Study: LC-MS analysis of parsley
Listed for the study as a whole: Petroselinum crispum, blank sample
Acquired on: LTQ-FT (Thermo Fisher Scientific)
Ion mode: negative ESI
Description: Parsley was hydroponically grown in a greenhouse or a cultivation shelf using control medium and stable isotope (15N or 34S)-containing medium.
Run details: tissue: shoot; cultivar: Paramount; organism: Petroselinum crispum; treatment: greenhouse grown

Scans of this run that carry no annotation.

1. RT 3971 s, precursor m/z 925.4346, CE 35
240.235:3 334.874:5 442.028:5 562.232:14 649.263:7 776.409:5 789.339:6 794.418:100 820.390:5 838.407:80 850.046:5 864.419:6 881.449:77 907.427:14

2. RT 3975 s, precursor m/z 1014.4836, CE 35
306.033:19 306.076:100 315.723:24 326.766:23 368.353:41 419.661:35 425.018:24 465.876:22 502.290:44 564.573:25 572.850:38 613.517:23 650.108:22 690.398:20

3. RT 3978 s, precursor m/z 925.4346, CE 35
302.702:17 334.858:37 399.014:18 502.292:35 526.027:18 581.372:17 769.112:28 769.215:34 795.417:100 839.415:75 849.537:19 850.023:55 882.458:83 882.620:22

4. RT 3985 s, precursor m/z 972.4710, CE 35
306.076:100 427.340:17 442.018:55 447.100:20 581.623:38 622.050:19 622.163:23 664.620:23 764.795:18 789.313:42 824.294:22 824.515:22 838.630:17 850.030:33

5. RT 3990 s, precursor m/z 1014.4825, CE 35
282.922:21 306.077:58 334.889:25 381.076:41 431.764:21 442.046:100 447.754:23 448.003:23 480.509:28 520.078:23 532.166:27 575.601:35 728.139:25 740.780:36

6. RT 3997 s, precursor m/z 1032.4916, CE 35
388.398:24 425.026:35 431.464:24 442.036:100 452.332:31 563.688:23 590.704:22 592.494:23 592.754:40 678.953:23 681.462:26 850.055:72 885.961:38 1004.603:61

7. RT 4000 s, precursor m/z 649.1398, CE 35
237.818:23 246.986:21 254.257:39 259.317:24 321.390:23 394.664:22 413.313:36 425.028:29 442.038:55 464.261:27 477.486:38 502.310:58 567.132:25 605.154:100

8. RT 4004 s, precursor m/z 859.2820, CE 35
315.748:3 334.743:2 334.880:5 381.072:5 411.429:2 442.043:8 500.305:2 573.738:2 581.718:2 710.433:2 727.241:100 789.350:4 830.062:2 850.073:5

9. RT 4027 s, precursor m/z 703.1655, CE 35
217.998:1 334.870:2 334.892:2 354.956:2 371.773:1 394.693:2 442.045:6 502.318:3 536.045:1 617.152:3 649.881:2 652.075:1 659.178:100 659.697:2

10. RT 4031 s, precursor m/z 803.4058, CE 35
251.164:7 293.816:5 368.050:6 377.804:5 383.021:8 420.072:5 420.157:5 442.042:14 450.984:7 460.466:7 502.323:13 591.266:25 687.050:5 785.399:100

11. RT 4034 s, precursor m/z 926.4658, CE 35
308.133:4 325.159:24 334.877:7 381.064:7 425.042:4 442.034:8 502.315:6 561.247:7 789.341:6 821.427:45 839.439:100 865.460:6 882.476:14 908.462:42

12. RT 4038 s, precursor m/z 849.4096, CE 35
260.762:43 315.744:73 334.877:80 353.135:58 424.870:41 425.031:40 425.466:37 441.233:41 442.037:100 533.584:36 581.547:66 650.222:44 736.539:44 772.267:41

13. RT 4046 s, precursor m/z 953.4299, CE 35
460.460:2 774.409:9 789.341:3 832.396:5 834.430:33 848.386:2 850.049:3 864.385:5 865.400:3 866.403:100 875.454:4 892.418:13 893.414:39 935.423:4

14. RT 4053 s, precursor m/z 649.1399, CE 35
214.149:17 334.877:40 349.164:18 441.896:11 442.039:43 500.874:11 519.276:15 519.480:14 583.934:14 584.011:15 605.155:100 617.842:12 617.916:12 618.025:12

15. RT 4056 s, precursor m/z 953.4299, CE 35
253.828:23 334.877:53 381.057:46 425.030:55 442.034:65 508.290:39 789.349:51 848.254:31 848.610:28 849.307:28 850.052:93 867.405:100 894.390:55 920.895:43

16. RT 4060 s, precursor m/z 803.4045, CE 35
217.111:25 381.064:95 408.191:30 408.378:34 437.352:42 511.587:26 684.251:44 702.430:25 704.642:30 735.989:27 736.569:30 786.099:26 786.399:100 789.317:63

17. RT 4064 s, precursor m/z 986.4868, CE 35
306.077:100 334.889:13 442.039:44 442.103:10 471.454:10 480.653:11 513.433:10 535.968:15 536.549:10 789.341:23 794.258:11 795.177:10 850.062:28 928.327:11

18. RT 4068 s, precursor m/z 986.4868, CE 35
306.077:100 315.734:20 334.870:23 442.027:40 509.183:8 548.619:8 594.171:12 613.798:10 641.192:19 850.034:19 855.942:8 859.322:9 859.674:10 882.009:16

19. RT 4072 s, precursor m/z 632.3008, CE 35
171.883:7 235.055:7 272.089:100 334.862:12 381.058:12 440.792:8 440.896:8 442.029:26 456.335:7 505.371:7 513.356:8 517.924:7 525.949:7 526.023:8

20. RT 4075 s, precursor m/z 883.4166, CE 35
315.709:32 362.793:39 381.055:100 421.347:34 442.029:83 480.234:34 486.036:37 502.294:91 649.495:34 660.256:30 706.669:39 758.128:33 805.105:33 850.049:34

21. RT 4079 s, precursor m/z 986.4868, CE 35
334.865:44 334.871:43 361.275:31 442.027:100 462.248:38 502.297:78 526.196:77 575.819:29 614.097:33 614.336:29 665.448:32 690.707:31 850.033:69 962.860:47

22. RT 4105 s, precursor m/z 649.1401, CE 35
290.812:64 315.729:69 361.742:38 381.049:81 394.664:56 437.352:60 442.020:100 474.869:43 502.290:66 526.281:35 527.779:38 527.865:37 550.786:38 643.836:35

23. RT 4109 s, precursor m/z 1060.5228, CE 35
306.076:91 381.052:66 442.021:100 480.450:94 581.587:91 675.258:41 736.681:46 789.328:73 850.062:81 868.965:48 966.956:57 1004.612:78 1039.702:62 1040.744:35

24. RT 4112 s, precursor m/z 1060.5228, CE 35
315.732:61 334.873:67 381.060:89 432.815:41 432.904:36 433.436:33 442.032:100 502.302:83 513.683:44 613.710:31 681.756:34 736.830:46 789.323:84 850.056:100

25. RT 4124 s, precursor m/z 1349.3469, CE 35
442.019:100 451.677:32 451.745:44 451.815:31 556.615:29 556.776:28 633.243:35 789.310:72 799.028:34 799.538:35 850.023:72 883.417:33 1051.210:32 1339.999:58

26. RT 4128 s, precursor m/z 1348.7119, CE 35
442.022:100 502.192:36 502.293:70 526.034:47 581.500:43 581.699:52 632.963:42 633.010:48 917.750:57 918.044:49 919.228:46 1081.176:60 1267.995:45 1268.701:45

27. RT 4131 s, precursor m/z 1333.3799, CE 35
394.672:54 421.433:30 429.743:25 442.027:100 485.328:27 584.058:31 613.786:21 614.055:24 789.322:76 798.286:22

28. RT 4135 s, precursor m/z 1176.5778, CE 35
315.722:39 334.862:78 381.038:33 425.003:52 431.760:45 439.813:26 442.018:58 480.337:23 525.884:32 581.611:34 761.452:30 772.000:50 835.921:31 850.015:100

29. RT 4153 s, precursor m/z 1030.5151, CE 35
306.075:82 315.742:100 324.016:52 328.028:38 334.870:88 381.061:78 425.027:40 442.024:67 464.763:37 517.230:37 581.648:56 613.963:64 650.006:54 755.615:40

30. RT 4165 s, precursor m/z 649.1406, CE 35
211.918:19 216.179:13 238.849:9 263.106:9 263.147:9 334.864:20 381.062:33 397.135:100 408.858:12 408.988:12 415.145:47 431.680:9 442.032:26 502.309:31

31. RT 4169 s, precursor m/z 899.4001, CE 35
261.921:8 321.215:9 334.878:11 381.071:21 442.041:23 502.313:14 549.727:6 617.989:6 649.454:6 649.661:6 675.471:12 821.427:100 821.701:7 850.062:23

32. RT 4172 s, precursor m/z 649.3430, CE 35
276.278:43 306.959:34 334.870:39 334.890:33 335.096:29 367.431:36 381.086:56 397.132:47 427.694:50 442.038:100 493.365:45 502.294:30 526.219:57 581.602:61

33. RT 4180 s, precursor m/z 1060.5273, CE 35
295.054:20 306.076:21 315.750:31 334.879:54 355.236:20 381.068:55 424.971:22 425.044:54 442.042:100 473.413:22 502.325:50 756.929:36 850.075:80 905.597:24

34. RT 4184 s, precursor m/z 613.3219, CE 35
211.134:7 237.975:2 315.746:4 334.884:5 381.073:5 425.046:4 442.046:4 447.225:9 502.324:5 535.382:2 590.286:2 595.314:100 595.434:2 595.500:2

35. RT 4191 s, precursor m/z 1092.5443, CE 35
423.341:49 442.036:88 454.887:37 498.056:50 502.313:100 560.834:39 613.716:48 614.212:36 660.613:51 845.096:42 845.442:39 846.106:67 849.605:36 850.048:70

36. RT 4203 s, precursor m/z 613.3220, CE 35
170.196:32 274.714:26 334.868:56 381.054:36 381.083:41 442.022:67 442.060:51 445.367:29 526.260:100 552.517:42 561.951:27 562.061:28 589.603:35 589.652:27

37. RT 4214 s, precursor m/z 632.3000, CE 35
254.078:25 264.750:8 272.089:100 314.127:7 334.874:11 359.202:13 381.050:9 381.075:6 409.225:5 409.339:5 442.032:11 480.444:10 534.154:5 549.963:6

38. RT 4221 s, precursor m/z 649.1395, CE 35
212.796:25 270.801:23 376.078:27 381.067:100 442.035:58 463.833:30 486.518:23 502.313:76 505.987:29 528.590:33 581.276:24 603.976:23 604.224:23 604.929:30

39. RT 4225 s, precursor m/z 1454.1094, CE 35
442.056:100 460.473:40 532.360:42 552.285:36 762.905:25 763.126:28 906.961:44 977.707:32 1004.638:54 1094.567:26 1295.681:78 1425.327:36 1429.053:48 1433.111:42

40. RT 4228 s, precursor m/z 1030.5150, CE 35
285.350:30 306.073:46 334.879:100 425.075:30 442.040:94 480.239:31 502.316:77 559.827:30 559.970:34 563.141:95 581.819:27 639.595:36 690.419:31 948.482:31

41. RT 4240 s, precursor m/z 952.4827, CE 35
263.121:3 307.148:5 315.744:4 325.159:17 381.066:4 587.232:4 690.683:5 821.455:8 847.445:54 865.455:100 891.478:8 908.498:22 920.895:3 934.477:43

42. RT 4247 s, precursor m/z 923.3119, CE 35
271.037:6 315.743:8 344.745:6 370.442:7 381.065:15 425.036:13 425.150:9 442.035:25 621.258:8 727.240:100 755.133:7 766.635:9 789.344:12 789.777:9

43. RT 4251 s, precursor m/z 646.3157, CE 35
197.056:1 210.088:4 246.088:1 254.078:18 272.064:1 272.089:100 306.076:1 373.221:10 422.710:1 442.026:4 502.300:2

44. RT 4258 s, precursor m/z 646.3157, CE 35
272.089:100 273.094:25 311.807:14 320.931:13 381.061:34 432.089:14 442.024:35 443.117:12 443.178:13 480.483:22 502.303:30 522.820:12 614.472:16 614.609:10

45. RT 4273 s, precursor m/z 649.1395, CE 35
203.130:26 237.077:26 315.738:63 334.872:86 381.063:60 419.256:29 436.112:26 442.031:100 552.331:27 552.427:26 581.732:27 605.520:25 620.572:35 621.038:26

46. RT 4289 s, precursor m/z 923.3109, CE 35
334.886:9 381.068:19 442.039:19 502.314:8 523.109:6 567.188:13 567.337:6 581.463:6 690.797:8 726.237:7 727.240:100 729.258:29 747.267:69 781.252:47

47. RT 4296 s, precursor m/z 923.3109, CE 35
334.877:10 334.898:7 442.044:14 480.508:14 552.552:11 581.675:10 700.919:7 727.241:27 728.244:100 736.763:8 747.265:11 748.272:63 781.251:10 782.258:33

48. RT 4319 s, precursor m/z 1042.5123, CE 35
334.890:59 334.943:17 409.378:20 480.570:16 502.330:38 529.145:17 649.491:20 649.744:17 668.892:18 690.308:17 690.699:100 765.661:25 909.193:23 950.023:20

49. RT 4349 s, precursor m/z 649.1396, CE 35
186.030:21 315.732:30 318.013:26 381.063:34 425.031:39 442.029:74 454.141:23 454.204:20 460.449:29 502.308:30 527.924:19 582.283:28 605.152:100 629.105:21

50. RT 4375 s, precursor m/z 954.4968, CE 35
291.366:38 315.739:59 362.050:38 381.066:100 394.677:39 442.039:53 576.410:34 576.751:34 602.348:31 602.482:32 823.489:40 842.144:38 936.498:69 942.996:32

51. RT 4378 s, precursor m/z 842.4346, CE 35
240.243:48 315.748:59 334.883:100 336.252:22 381.073:68 399.986:37 425.040:67 455.726:32 539.088:24 539.158:25 614.869:24 615.111:34 615.190:25 789.359:75

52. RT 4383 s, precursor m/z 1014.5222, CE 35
305.969:27 306.049:25 306.076:53 381.069:100 381.132:21 424.988:22 425.036:35 544.612:52 690.530:22 818.143:22 818.427:31 952.522:23 953.183:25 961.047:34

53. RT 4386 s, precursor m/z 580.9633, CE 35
156.088:22 181.223:19 182.096:20 182.214:20 235.080:20 263.124:33 378.440:22 381.069:50 400.197:21 409.127:19 442.032:52 480.495:18 526.256:31 537.250:100

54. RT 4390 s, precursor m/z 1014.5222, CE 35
310.050:26 319.722:24 334.872:58 380.866:33 381.064:33 394.711:26 395.123:26 434.658:43 441.910:23 442.034:100 625.898:22 762.621:33 852.752:26 853.099:27

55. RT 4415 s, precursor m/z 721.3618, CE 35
255.232:6 302.862:4 334.892:5 349.715:4 381.070:6 381.095:6 398.344:5 442.042:8 474.362:4 480.474:7 650.114:8 674.460:4 675.361:100 690.743:5

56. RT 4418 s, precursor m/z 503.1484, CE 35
144.942:43 144.955:53 211.798:44 228.876:45 228.898:41 251.071:93 286.092:43 296.717:40 334.893:100 425.061:79 437.883:40 438.406:49 461.983:53 498.710:76

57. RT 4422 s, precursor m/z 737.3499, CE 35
204.940:46 212.023:44 248.733:47 273.307:59 281.307:46 334.876:65 389.412:54 420.472:54 442.049:100 450.404:45 460.458:83 502.429:50 601.020:52 663.095:52

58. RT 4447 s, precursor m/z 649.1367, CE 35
334.883:46 364.205:23 364.308:22 425.037:51 427.073:25 442.045:85 461.960:23 490.274:24 502.319:58 554.276:22 575.788:28 604.960:24 605.154:100 610.893:25

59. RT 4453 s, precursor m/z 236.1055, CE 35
192.115:98 218.095:62 236.105:100

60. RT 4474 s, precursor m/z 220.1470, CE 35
205.123:100 220.147:12

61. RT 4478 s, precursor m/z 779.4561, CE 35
251.163:72 305.789:38 345.840:37 393.897:45 393.962:46 419.341:42 425.038:78 460.464:74 502.320:100 558.033:60 582.454:42 612.303:45 716.885:44 758.258:39

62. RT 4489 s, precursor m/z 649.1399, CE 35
187.021:19 191.207:18 239.894:14 290.827:19 315.749:25 319.724:17 426.779:13 480.298:17 480.438:16 502.325:34 581.706:23 605.033:15 605.151:100 614.389:15

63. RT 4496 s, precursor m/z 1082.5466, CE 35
334.814:32 334.880:73 392.022:40 392.052:34 404.685:37 480.481:100 492.908:35 502.337:86 526.227:80 581.398:38 581.701:43 583.189:32 789.233:32 920.935:75

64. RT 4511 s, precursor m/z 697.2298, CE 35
265.911:38 298.682:43 315.748:87 324.890:36 334.884:100 425.046:95 431.897:39 456.275:44 478.233:51 502.325:94 521.183:77 650.199:34 693.362:33 693.764:36

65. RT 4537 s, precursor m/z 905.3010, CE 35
315.736:6 338.927:5 391.477:5 425.044:7 525.975:5 526.264:12 589.713:7 613.913:6 644.889:7 650.055:31 737.928:5 820.711:5 875.296:34 887.296:100

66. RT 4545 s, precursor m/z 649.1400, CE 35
211.856:21 211.861:22 240.232:38 334.878:54 362.392:24 425.038:53 451.819:19 462.801:43 462.967:19 463.052:21 502.317:73 605.152:100 613.705:29 613.980:30

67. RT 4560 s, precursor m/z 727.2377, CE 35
341.104:3 353.104:4 371.114:5 395.114:7 501.157:48 502.159:16 503.170:4 515.172:8 519.167:9 533.182:8 537.177:6 551.193:100 552.196:34 553.199:5

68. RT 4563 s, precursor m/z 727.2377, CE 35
315.735:25 399.114:26 442.065:38 480.507:46 480.551:23 502.156:51 502.292:41 503.161:44 542.222:23 552.567:38 553.198:79 581.606:68 613.982:48 650.064:100

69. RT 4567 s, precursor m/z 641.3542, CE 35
205.834:12 211.132:21 315.741:18 315.760:11 318.006:10 334.881:22 526.543:10 534.927:9 552.162:10 574.284:10 591.475:10 592.319:9 623.348:54 624.349:100

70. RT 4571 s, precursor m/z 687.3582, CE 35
201.065:23 254.880:14 279.234:77 280.236:65 280.273:15 334.889:43 425.053:36 464.146:17 464.267:19 526.239:25 552.308:15 552.918:13 581.807:11 650.069:100

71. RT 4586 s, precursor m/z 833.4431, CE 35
260.166:27 290.820:11 300.893:9 303.173:17 315.747:15 321.182:100 407.801:10 502.320:14 633.410:9 649.962:9 650.058:22 702.623:12 712.740:9 789.344:18

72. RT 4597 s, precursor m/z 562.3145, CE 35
269.046:6 431.100:1 502.294:100 503.298:21

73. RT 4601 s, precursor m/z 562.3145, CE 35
269.046:3 277.218:1 502.295:100 503.299:23

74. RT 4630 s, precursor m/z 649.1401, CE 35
197.081:19 199.790:30 251.211:20 263.059:19 315.734:51 322.973:19 334.863:36 341.094:20 341.144:22 425.021:38 469.553:30 498.947:31 605.151:100 613.719:17

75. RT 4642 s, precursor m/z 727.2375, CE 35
221.951:34 310.183:34 315.745:59 334.863:76 363.813:35 365.932:37 375.266:41 441.888:34 442.016:49 460.456:55 526.249:75 526.639:39 551.716:43 552.541:100

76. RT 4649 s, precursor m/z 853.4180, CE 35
298.679:49 361.970:29 390.997:26 425.041:46 461.425:27 502.313:56 545.791:27 550.427:30 563.999:31 633.326:33 648.340:26 736.725:100 776.363:44 789.361:26

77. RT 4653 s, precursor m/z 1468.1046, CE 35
469.678:25 480.238:19 639.149:27 651.513:20 701.354:28 701.577:21 701.854:27 736.714:100 743.233:25 769.932:21 850.050:53 1105.060:52 1182.407:20 1184.325:21

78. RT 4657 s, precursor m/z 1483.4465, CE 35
442.091:32 468.353:27 613.574:31 689.155:30 736.695:99 850.038:100 920.883:66 926.518:28 926.622:30 1022.544:28 1104.279:27 1105.033:77 1226.234:30 1227.801:78

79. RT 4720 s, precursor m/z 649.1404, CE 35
180.963:20 181.084:32 417.935:21 438.074:28 438.252:19 451.164:21 526.212:55 551.943:28 552.522:43 552.567:21 604.847:24 604.962:23 605.153:100 643.170:36

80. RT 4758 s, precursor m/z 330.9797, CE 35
85.051:9 95.951:9 106.848:9 106.988:11 163.822:11 181.088:10 221.232:12 229.997:9 255.994:13 277.116:9 286.887:9 286.949:12 313.221:100 315.732:30

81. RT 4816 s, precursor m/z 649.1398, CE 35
234.957:24 276.265:58 288.693:27 313.319:27 334.866:60 338.856:32 356.411:23 414.084:24 414.130:26 502.240:29 502.294:51 536.960:26 581.292:25 605.151:100

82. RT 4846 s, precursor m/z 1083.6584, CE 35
298.194:46 315.324:26 441.381:35 581.720:26 664.110:27 736.557:30 736.725:100 848.328:28 850.053:70 851.611:31 851.839:28 903.544:41 926.670:31 1063.432:31

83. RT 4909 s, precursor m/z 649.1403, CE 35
209.863:26 305.825:23 315.734:26 334.876:44 398.263:23 460.458:33 469.135:22 480.500:38 502.318:52 552.519:30 552.575:43 564.330:100 583.876:28 591.703:23

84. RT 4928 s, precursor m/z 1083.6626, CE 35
381.079:40 384.051:21 384.106:22 396.848:52 405.074:27 405.216:26 421.488:21 425.035:49 502.315:45 581.463:23 613.954:47 631.820:26 736.718:100 850.061:63

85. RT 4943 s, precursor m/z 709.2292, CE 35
270.941:4 315.744:5 334.881:7 342.705:5 357.220:4 381.067:8 471.181:54 502.176:3 502.312:7 514.697:3 514.771:4 515.172:100 583.219:3 600.140:5

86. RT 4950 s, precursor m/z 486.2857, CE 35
280.124:21 372.150:1 386.166:2 413.190:2 421.312:16 427.204:3 428.213:12 429.221:17 455.236:1 467.275:1 469.252:41 470.260:17 486.287:100

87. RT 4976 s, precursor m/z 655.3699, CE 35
227.094:4 249.186:11 303.861:4 334.869:11 405.177:21 417.332:3 423.040:3 423.188:100 423.451:3 452.292:3 502.303:7 530.344:3 649.193:4 649.637:3

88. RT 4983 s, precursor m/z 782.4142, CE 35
249.187:42 255.213:24 285.032:21 295.189:24 315.737:30 334.871:55 482.374:35 484.897:38 502.304:27 581.354:28 581.831:24 636.363:23 654.341:24 748.432:100

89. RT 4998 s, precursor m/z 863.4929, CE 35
264.297:52 268.276:41 268.310:41 411.995:39 442.406:38 480.461:48 495.886:60 502.291:60 552.514:78 650.131:37 654.255:42 736.676:100 756.548:54 849.986:62

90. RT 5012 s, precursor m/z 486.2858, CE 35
280.124:12 372.150:1 386.166:2 413.190:1 421.312:14 427.204:2 428.213:8 429.220:11 455.236:1 467.272:1 469.252:24 470.260:10 486.287:100

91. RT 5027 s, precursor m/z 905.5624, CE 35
251.945:37 381.060:41 384.278:31 384.389:32 480.434:41 520.514:31 526.196:76 532.851:32 545.406:32 552.501:78 581.318:31 614.017:33 736.697:85 850.037:100
